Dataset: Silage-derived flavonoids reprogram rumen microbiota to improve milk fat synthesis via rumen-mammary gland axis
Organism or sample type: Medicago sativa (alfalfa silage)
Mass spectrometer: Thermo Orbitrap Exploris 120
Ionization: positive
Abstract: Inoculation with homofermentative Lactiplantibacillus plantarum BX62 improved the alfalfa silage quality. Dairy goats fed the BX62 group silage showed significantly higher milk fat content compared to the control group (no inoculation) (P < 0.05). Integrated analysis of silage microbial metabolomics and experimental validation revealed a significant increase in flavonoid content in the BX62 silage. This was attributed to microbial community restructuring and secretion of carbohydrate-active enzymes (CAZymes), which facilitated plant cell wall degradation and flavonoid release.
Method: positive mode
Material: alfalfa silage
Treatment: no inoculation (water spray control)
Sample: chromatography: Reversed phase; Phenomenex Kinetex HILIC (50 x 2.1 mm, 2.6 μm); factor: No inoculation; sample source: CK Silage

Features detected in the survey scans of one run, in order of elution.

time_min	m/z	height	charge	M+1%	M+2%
4.80	454.3534	2.0e6	-	-	-
4.80	409.2940	2.0e6	-	-	-
4.80	702.3544	1.5e6	-	-	-
4.80	350.3047	1.4e6	-	-	-
4.80	369.2997	1.3e6	-	-	-
4.81	788.6094	6.3e6	1	44	16
4.81	771.5821	3.9e6	1	42	-
4.81	439.3574	3.4e6	1	28	-
4.81	87.0915	1.6e6	-	-	-
4.82	771.5048	5.0e6	1	48	15
4.82	354.3001	3.7e6	1	21	-
4.82	793.5643	3.0e6	1	52	-
4.82	609.4521	2.7e6	1	35	-
4.82	829.5071	2.4e6	1	50	-
4.82	398.3265	2.3e6	1	32	-
4.82	352.2843	2.2e6	-	-	-
4.82	485.3628	1.8e6	-	-	-
4.82	380.3152	1.4e6	-	-	-
4.82	423.3264	1.3e6	-	-	-
4.82	468.3885	1.2e6	-	-	-
4.83	379.2842	6.8e6	1	22	-
4.83	457.3312	5.7e6	1	28	-
4.83	890.6777	2.5e6	1	52	-
4.83	569.4208	1.6e6	2	43	-
4.83	437.3276	1.5e6	2	48	-
4.84	622.4683	1.3e6	-	-	-
4.84	651.2818	4.6e6	1	39	-
4.84	411.3264	4.4e6	1	21	-
4.84	503.3369	3.8e6	1	36	-
4.84	496.3403	3.1e6	1	19	-
4.84	444.3112	2.7e6	1	30	-
4.84	287.0548	1.7e6	-	-	-
4.84	488.3626	1.7e6	2	63	-
4.84	353.2687	1.6e6	-	-	-
4.84	429.3190	1.5e6	-	-	-
4.84	587.4319	1.5e6	1	43	-
4.84	578.2764	1.4e6	-	-	-
4.84	496.8765	1.3e6	-	-	-
4.85	281.2474	4.1e6	-	-	-
4.85	393.2789	3.0e6	1	27	-
4.85	625.2654	2.8e6	-	-	-
4.85	253.2525	2.6e6	-	-	-
4.85	627.4234	2.2e6	1	41	-
4.85	599.4455	2.2e6	-	-	-
4.85	679.3691	1.8e6	1	44	-
4.85	529.3512	1.7e6	-	-	-
4.85	439.3220	1.6e6	-	-	-
4.85	447.2720	1.6e6	-	-	-
4.85	323.2220	1.4e6	-	-	-
4.85	426.3008	1.4e6	-	-	-
4.85	385.3432	1.3e6	-	-	-
4.85	539.3953	1.3e6	2	65	-
4.85	551.4103	1.2e6	-	-	-
4.85	469.3304	1.2e6	-	-	-
4.85	489.3561	1.2e6	-	-	-
4.86	410.3265	3.7e6	-	-	-
4.86	449.3259	3.3e6	1	25	-
4.86	398.3054	2.9e6	1	37	-
4.86	473.3244	1.6e6	1	39	-
4.86	442.3164	1.6e6	1	47	-
4.86	470.3489	1.3e6	-	-	-
4.86	361.2737	1.3e6	-	-	-
4.86	614.4842	1.2e6	-	-	-
4.86	593.2755	9.0e6	1	38	7
4.86	433.3312	7.5e6	1	22	-
4.86	829.6247	3.9e6	1	44	15
4.86	327.2895	2.5e6	-	-	-
4.86	556.4212	2.0e6	1	36	-
4.86	385.2927	2.0e6	-	-	-
4.86	363.3106	1.9e6	-	-	-
4.86	530.3488	1.6e6	-	-	-
4.86	592.2916	1.3e6	-	-	-
4.86	629.4379	1.3e6	-	-	-
4.86	509.3834	1.3e6	-	-	-
4.86	345.2995	1.2e6	-	-	-
4.87	283.2631	1.0e7	1	19	-
4.87	325.2738	9.6e6	1	20	-
4.87	261.2212	8.8e6	1	19	-
4.87	412.3426	7.5e6	1	33	-
4.87	333.2401	6.9e6	1	19	-
4.87	667.3126	6.5e6	1	48	-
4.87	846.6510	5.2e6	1	44	16
4.87	394.3314	4.2e6	1	27	-
4.87	265.2524	3.5e6	1	19	-
4.87	466.3504	2.9e6	-	-	-
4.87	243.2106	2.6e6	1	20	-
4.87	851.6067	2.4e6	1	48	-
4.87	356.3157	1.9e6	-	-	-
4.87	380.3369	1.9e6	-	-	-
4.87	948.7194	1.9e6	1	57	-
4.87	456.3689	1.9e6	-	-	-
4.87	381.2996	1.8e6	-	-	-
4.87	474.8631	1.6e6	-	-	-
4.87	442.3538	1.5e6	-	-	-
4.87	360.3109	1.4e6	-	-	-
4.87	411.3101	1.3e6	-	-	-
4.87	442.2956	1.2e6	-	-	-
4.87	490.3555	1.2e6	-	-	-
4.87	570.4600	1.2e6	-	-	-
4.87	370.3324	2.1e6	1	22	-
4.87	548.2426	1.3e6	-	-	-
4.88	1097.4921	6.1e6	1	77	29
4.88	400.3058	5.8e6	1	27	-
4.89	581.3127	2.2e6	-	-	-
4.89	426.3584	1.4e6	-	-	-
4.89	467.3528	1.3e6	-	-	-
4.89	466.8516	1.3e6	-	-	-
4.90	335.2578	8.3e6	1	21	-
4.90	342.2998	6.2e6	1	22	-
4.90	537.2496	5.4e6	1	35	-
4.90	383.2602	3.9e6	1	25	-
4.90	254.2477	3.3e6	-	-	-
4.90	313.2737	3.2e6	-	-	-
4.90	403.2821	2.5e6	-	-	-
4.90	517.3847	2.1e6	2	74	-
4.90	363.2894	2.0e6	-	-	-
4.90	415.2825	1.6e6	1	27	-
4.90	357.2398	1.4e6	-	-	-
4.90	568.4220	2.6e6	2	46	-
4.90	179.1428	2.0e6	-	-	-
4.90	341.2677	1.7e6	-	-	-
4.90	667.4924	1.5e6	-	-	-
4.90	392.3522	1.3e6	-	-	-
4.90	525.8975	1.3e6	2	66	-
4.91	583.4152	6.0e6	-	-	-
4.91	438.3210	2.3e6	-	-	-
4.91	361.2138	2.1e6	-	-	-
4.91	600.4168	2.0e6	-	-	-
4.91	383.3155	1.7e6	-	-	-
4.91	365.2685	4.9e6	1	23	85
4.91	340.2844	4.5e6	1	21	-
4.91	346.2713	4.3e6	1	15	-
4.91	363.2509	2.5e6	1	17	-
4.91	646.5409	1.8e6	-	-	-
4.91	526.4305	1.7e6	1	28	-
4.91	428.3371	1.5e6	-	-	-
4.91	265.2160	1.2e6	-	-	-
4.92	228.1956	4.2e6	1	14	-
4.92	904.6926	3.6e6	1	49	18
4.92	647.5723	3.5e6	1	43	-
4.92	370.2950	3.4e6	1	27	-
4.92	615.4404	2.6e6	-	-	-
4.92	376.3186	2.1e6	-	-	-
4.92	433.2925	1.9e6	-	-	-
4.92	444.3359	1.8e6	2	59	-
4.92	909.6487	1.8e6	1	45	-
4.92	241.1949	1.6e6	-	-	-
4.93	85.0758	7.3e6	-	-	-
4.93	595.2915	3.5e6	1	42	-
4.93	495.3701	3.2e6	2	74	-
4.93	338.2685	3.1e6	1	26	-
4.93	460.4151	3.0e6	-	-	-
4.93	887.6660	2.5e6	1	53	-
4.93	546.4040	2.3e6	2	63	-
4.93	374.3027	2.1e6	1	33	-
4.93	503.8841	2.1e6	2	57	-
4.93	319.2995	1.9e6	-	-	-
4.93	397.3788	1.8e6	-	-	-
4.93	554.9181	1.7e6	2	62	-
4.93	412.3784	1.7e6	-	-	-
4.93	354.3385	1.5e6	-	-	-
4.93	1006.7610	1.4e6	1	67	-
4.93	420.3320	5.1e6	1	27	-
4.93	425.2875	5.1e6	1	20	-
4.93	392.3148	2.1e6	1	36	-
4.93	446.3477	1.3e6	-	-	-
4.93	669.2908	1.2e6	1	59	-
4.94	607.2552	6.5e6	1	40	-
4.94	403.3053	2.8e6	-	-	-
4.94	171.1378	1.8e6	-	-	-
4.94	694.5118	1.7e6	-	-	-
4.94	286.2738	1.6e6	-	-	-
4.94	448.3641	1.6e6	-	-	-
4.94	597.4337	1.5e6	2	62	-
4.94	605.9523	1.3e6	-	-	-
4.95	384.3471	7.7e6	1	27	-
4.95	602.5145	3.9e6	1	37	-
4.95	567.4209	3.7e6	-	-	-
4.95	482.4049	2.1e6	-	-	-
4.95	421.2720	1.7e6	-	-	-
4.95	441.3367	8.3e6	1	26	-
4.95	427.3574	2.5e6	1	29	-
4.95	198.1851	1.8e6	-	-	-
4.95	545.4209	1.8e6	-	-	-
4.95	425.3415	1.7e6	1	34	-
4.95	175.1479	1.6e6	-	-	-
4.95	570.4370	1.5e6	-	-	-
4.95	210.1852	1.4e6	-	-	-
4.95	415.2996	1.4e6	-	-	-
4.95	419.2561	1.4e6	-	-	-
4.95	487.3603	1.3e6	-	-	-
4.95	682.5618	1.3e6	-	-	-
4.96	547.4356	4.2e6	1	34	-
4.96	650.4837	2.5e6	-	-	-
4.96	88.1119	2.3e6	-	-	-
4.96	565.4044	2.2e6	1	58	-
4.96	655.4379	1.6e6	-	-	-
4.96	473.8593	1.6e6	-	-	-
4.96	563.4311	1.3e6	-	-	-
4.96	648.4777	1.2e6	2	73	-
4.97	962.7354	2.1e6	1	60	-
4.97	459.3469	1.7e6	-	-	-
4.97	575.9271	1.5e6	2	47	-
4.97	524.3922	3.4e6	2	57	-
4.97	440.3378	1.8e6	-	-	-
4.97	945.7090	1.7e6	1	52	-
4.97	481.8708	1.5e6	2	58	-
4.97	634.9732	1.3e6	2	65	-
4.98	366.3000	9.1e6	1	23	-
4.98	370.3315	8.3e6	1	24	-
4.98	342.3001	5.9e6	1	22	-
4.98	438.3788	2.5e6	1	25	-
4.98	315.2527	2.4e6	1	22	-
4.98	443.3344	2.4e6	-	-	-
4.98	606.4570	2.3e6	1	45	-
4.98	532.9053	2.2e6	2	70	-
4.98	626.4594	2.0e6	2	58	-
4.98	435.3467	1.7e6	1	33	-
4.98	583.9391	1.6e6	2	48	-
4.98	610.2229	1.5e6	-	-	-
4.98	677.4882	1.2e6	2	72	-
4.99	452.3366	4.7e6	1	36	-
4.99	395.3156	4.1e6	-	-	-
4.99	321.2787	3.4e6	1	21	-
4.99	298.2739	3.0e6	1	22	-
4.99	445.3682	2.8e6	1	30	-
4.99	575.4265	2.3e6	1	30	-
4.99	611.4117	1.6e6	1	39	-
4.99	85.0759	9.9e6	-	-	-
4.99	443.3520	4.2e6	1	30	-
4.99	446.3266	3.4e6	1	28	-
4.99	606.5446	3.1e6	1	45	-
4.99	141.1021	3.1e6	-	-	-
4.99	482.3299	2.5e6	-	-	-
4.99	142.1225	2.2e6	-	-	-
4.99	312.2893	2.1e6	1	20	-
4.99	144.1017	2.0e6	-	-	-
4.99	88.0755	1.9e6	-	-	-
4.99	384.3109	1.7e6	-	-	-
4.99	672.5255	1.5e6	-	-	-
4.99	293.2472	1.3e6	-	-	-
5.00	366.3728	6.1e6	1	26	-
5.00	411.3104	2.9e6	-	-	-
5.00	103.0864	2.4e6	-	-	-
5.00	394.3524	2.2e6	-	-	-
5.00	377.3259	2.1e6	-	-	-
5.00	338.3421	2.1e6	-	-	-
5.00	345.2787	2.0e6	-	-	-
5.00	377.3051	1.5e6	-	-	-
5.00	687.4960	1.5e6	-	-	-
5.00	571.4371	1.4e6	1	42	-
5.00	473.3615	9.9e6	1	29	-
5.00	337.2736	3.1e6	-	-	-
5.00	489.3564	3.0e6	-	-	-
5.00	399.3083	2.5e6	-	-	-
5.00	604.4447	2.3e6	-	-	-
5.00	562.4301	2.3e6	-	-	-
5.00	422.3843	2.3e6	-	-	-
5.00	461.3619	1.4e6	-	-	-
5.00	526.4837	1.3e6	-	-	-
5.01	625.3000	7.8e6	1	32	-
5.01	502.3787	3.2e6	2	77	-
5.01	553.4125	3.0e6	2	56	-
5.01	628.5003	2.0e6	-	-	-
5.01	567.2615	1.8e6	-	-	-
5.02	916.6549	2.3e6	1	51	-
5.02	1020.7773	2.3e6	1	52	-
5.02	567.3876	1.9e6	-	-	-
5.02	584.4751	1.7e6	1	55	-
5.02	589.4277	1.5e6	-	-	-
5.02	921.6151	1.5e6	-	-	-
5.03	1025.7303	2.5e6	1	44	-
5.03	148.3210	2.0e6	-	-	-
5.03	631.2331	1.8e6	-	-	-
5.04	872.6296	4.1e6	1	42	-
5.04	877.5857	3.1e6	-	-	-
5.05	578.2509	3.0e6	-	-	-
5.05	148.4441	2.9e6	-	-	-
5.05	763.5209	2.1e6	-	-	-
5.05	623.2852	9.8e6	1	46	-
5.05	833.5578	5.0e6	1	53	-
5.05	758.5608	3.3e6	1	58	-
5.05	545.4031	1.4e6	-	-	-
5.06	828.6049	8.9e6	1	47	16
5.06	665.3329	4.6e6	1	58	-
5.06	496.3634	2.8e6	-	-	-
5.06	719.4906	2.8e6	1	64	-
5.06	612.2917	2.4e6	-	-	-
5.06	811.5818	1.9e6	-	-	-
5.06	856.6388	1.8e6	-	-	-
5.06	313.2733	1.7e6	-	-	-
5.06	1078.8179	1.7e6	-	-	-
5.06	383.2946	1.6e6	-	-	-
5.06	501.3773	1.4e6	-	-	-
5.06	457.3503	1.4e6	-	-	-
5.07	1029.5257	6.6e6	1	50	20
5.07	714.5365	5.9e6	1	39	-
5.07	812.6124	3.5e6	1	44	-
5.07	767.5478	2.8e6	-	-	-
5.07	633.4674	2.0e6	-	-	-
5.07	540.4453	2.0e6	-	-	-
5.07	453.3953	1.8e6	-	-	-
5.07	418.3316	1.5e6	-	-	-
5.07	414.3570	1.2e6	-	-	-
5.07	789.5343	7.6e6	1	45	-
5.07	531.4018	3.8e6	2	50	-
5.07	399.2895	2.9e6	1	19	-
5.07	582.4316	2.6e6	2	67	-
5.07	496.4194	1.8e6	-	-	-
5.07	562.3988	1.4e6	-	-	-
5.08	670.5104	8.5e6	1	40	12
5.08	340.3573	5.1e6	1	26	-
5.08	675.4634	4.6e6	1	32	-
5.08	639.2823	3.4e6	1	47	-
5.08	335.2943	2.9e6	-	-	-
5.08	653.4834	1.9e6	-	-	-
5.08	518.3724	1.6e6	2	58	-
5.09	359.2943	8.3e6	1	30	-
5.09	723.5236	4.9e6	1	33	14
5.09	768.5864	4.6e6	1	47	13
5.09	605.5138	2.7e6	1	42	-
5.09	371.1008	1.5e6	-	-	-
5.09	766.5698	1.3e6	-	-	-
5.10	349.2734	7.5e6	1	15	-
5.10	307.2631	4.4e6	1	25	-
5.10	375.2892	4.4e6	1	25	-
5.10	579.2578	2.8e6	1	41	-
5.10	1052.7687	2.1e6	1	63	-
5.10	560.9243	1.9e6	2	45	-
5.10	406.3317	1.6e6	-	-	-
5.10	619.9673	1.4e6	2	81	-
5.10	713.5257	1.4e6	2	86	-
5.10	504.8743	1.4e6	2	50	-
5.10	526.8886	1.3e6	2	44	-
5.10	350.2683	1.2e6	-	-	-
5.10	379.2847	1.2e6	-	-	-
5.10	626.4835	9.5e6	1	34	9
5.10	363.2892	7.7e6	1	22	-
5.10	631.4388	5.4e6	1	31	-
5.10	1008.7412	3.4e6	1	57	-
5.10	445.3682	2.7e6	-	-	-
5.10	609.4547	2.6e6	1	47	106
5.10	354.3366	2.5e6	1	22	-
5.10	275.2006	2.3e6	1	23	-
5.10	382.3102	2.3e6	1	29	-
5.10	717.4563	2.1e6	-	-	-
5.10	722.5390	2.0e6	-	-	-
5.10	662.4882	1.7e6	2	97	-
5.10	533.2543	1.6e6	-	-	-
5.10	336.3257	1.5e6	-	-	-
5.10	77.3925	1.5e6	-	-	-
5.10	568.9357	1.4e6	-	-	-
5.10	339.2893	1.3e6	-	-	-
5.10	655.5158	1.3e6	-	-	-
5.10	565.2790	1.2e6	-	-	-
5.11	679.4982	9.1e6	1	37	10
5.11	724.5592	6.8e6	1	46	16
5.11	323.2944	3.3e6	-	-	-
5.11	475.3787	2.8e6	1	37	-
5.11	342.2996	2.5e6	-	-	-
5.11	454.3314	1.6e6	-	-	-
5.11	569.4215	1.4e6	-	-	-
5.12	511.5194	9.6e6	1	36	-
5.12	377.3050	4.4e6	-	-	-
5.12	277.2160	3.2e6	1	24	-
5.12	461.3624	2.8e6	1	31	-
5.12	560.4193	2.8e6	1	31	-
5.12	491.3731	2.3e6	1	29	-
5.12	297.2896	1.8e6	-	-	-
5.12	70.8117	1.6e6	-	-	-
5.12	582.4584	6.4e6	1	37	-
5.12	964.7146	4.9e6	1	49	16
5.12	116.0704	4.1e6	-	-	-
5.12	351.2894	3.6e6	1	24	11
5.12	678.5159	2.9e6	-	-	-
5.12	474.3477	1.8e6	2	58	-
5.12	72.5006	1.7e6	-	-	-
5.12	582.5466	1.7e6	-	-	-
5.12	118.0861	1.4e6	-	-	-
5.12	88.0755	1.3e6	-	-	-
5.12	336.2526	1.3e6	-	-	-
5.12	401.3047	1.3e6	1	40	-
5.13	581.5142	6.4e6	1	39	-
5.13	587.4119	6.2e6	1	36	-
5.13	584.4220	4.4e6	-	-	-
5.13	565.4306	3.7e6	1	30	-
5.13	341.3044	3.3e6	-	-	-
5.13	70.8120	3.0e6	-	-	-
5.13	582.4881	2.8e6	-	-	-
5.13	372.3106	2.7e6	1	35	-
5.13	640.4740	2.0e6	2	95	-
5.13	969.6686	2.0e6	1	44	-
5.13	589.4432	1.9e6	2	75	-
5.13	691.5096	1.3e6	2	111	-
5.13	376.3204	1.3e6	-	-	-
5.13	465.3099	1.3e6	-	-	-
5.13	549.2497	8.6e6	1	36	-
5.13	608.5604	7.9e6	1	36	-
5.13	920.6876	7.6e6	1	55	21
5.13	673.4284	3.3e6	1	46	-
